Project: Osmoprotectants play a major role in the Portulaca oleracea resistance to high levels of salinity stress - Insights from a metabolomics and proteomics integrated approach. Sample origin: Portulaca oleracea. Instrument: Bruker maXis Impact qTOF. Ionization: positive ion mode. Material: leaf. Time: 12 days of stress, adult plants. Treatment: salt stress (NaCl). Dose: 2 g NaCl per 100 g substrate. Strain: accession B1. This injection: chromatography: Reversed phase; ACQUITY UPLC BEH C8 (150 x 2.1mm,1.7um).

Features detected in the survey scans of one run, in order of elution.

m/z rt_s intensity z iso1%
952.360 390 9.2e2 3 100
800.655 390 8.7e2 - -
378.901 390 8.6e2 - -
991.388 390 8.4e2 - -
747.609 391 1.9e3 - -
719.856 391 9.0e2 - -
767.636 391 2.1e3 - -
765.617 391 1.5e3 - -
828.547 391 1.1e3 - -
836.275 391 1.1e3 - -
407.368 391 1.1e3 - -
830.554 392 1.1e3 - -
300.896 392 9.8e2 - -
640.579 392 9.0e2 - -
720.191 393 1.0e3 - -
797.914 393 8.4e2 - -
664.466 394 1.1e3 - -
297.243 394 9.7e2 - -
519.534 395 1.0e3 - -
306.894 395 8.7e2 - -
835.941 395 8.2e2 - -
1012.726 395 8.1e2 2 122
471.796 395 2.1e3 - -
489.807 395 1.8e3 - -
315.156 395 9.8e2 - -
926.163 396 8.8e2 - -
770.644 396 1.3e3 1 79
295.300 396 9.1e2 - -
693.494 396 8.4e2 - -
509.849 397 1.2e3 - -
388.255 397 9.1e2 - -
661.505 397 1.4e3 - -
473.829 397 9.8e2 - -
371.229 397 8.9e2 - -
952.359 397 8.4e2 3 99
324.153 398 1.1e3 - -
339.345 398 1.4e3 - -
817.262 398 9.3e2 - -
803.586 398 8.8e2 - -
800.619 399 1.4e3 - -
299.258 399 1.2e3 - -
661.815 399 8.0e2 - -
341.306 399 1.6e3 - -
485.500 399 9.3e2 - -
1010.736 399 9.2e2 - -
552.434 399 9.0e2 - -
822.594 399 8.3e2 - -
1070.773 399 8.0e2 - -
933.012 400 1.1e3 - -
878.816 400 8.0e2 - -
367.115 400 9.6e2 - -
925.664 400 8.9e2 - -
337.274 400 8.3e2 - -
854.664 401 1.6e3 - -
465.351 402 1.3e3 - -
444.421 402 1.5e3 - -
678.619 402 1.2e3 - -
455.315 402 1.1e3 - -
926.165 402 9.9e2 - -
722.517 402 8.9e2 - -
411.399 402 8.7e2 - -
642.802 403 1.1e3 - -
984.205 403 1.0e3 - -
739.204 403 9.0e2 - -
855.957 403 8.5e2 - -
766.639 403 8.1e2 - -
855.288 403 8.0e2 - -
308.194 403 9.5e2 - -
896.641 403 9.2e2 - -
767.638 403 8.4e2 - -
409.383 404 1.3e3 - -
438.380 404 1.2e3 - -
449.376 405 1.5e3 - -
1029.750 405 9.7e2 - -
430.244 406 1.7e3 - -
295.299 406 9.6e2 - -
808.597 406 8.5e2 - -
758.886 407 1.4e3 - -
913.665 407 9.2e2 - -
468.391 407 1.0e3 - -
431.242 407 8.6e2 - -
835.940 407 8.2e2 - -
664.467 408 1.0e3 - -
868.123 408 8.9e2 - -
874.644 410 1.1e3 - -
838.596 410 9.8e2 - -
300.895 410 1.0e3 - -
925.663 410 1.0e3 - -
324.153 410 9.7e2 - -
367.115 410 8.5e2 - -
991.053 411 8.4e2 - -
855.624 411 1.0e3 - -
378.901 411 9.7e2 - -
661.814 411 9.7e2 - -
473.830 411 9.0e2 - -
1041.744 411 8.4e2 - -
952.359 412 1.3e3 - -
549.407 412 9.8e2 - -
354.285 412 9.5e2 - -
874.969 413 9.4e2 - -
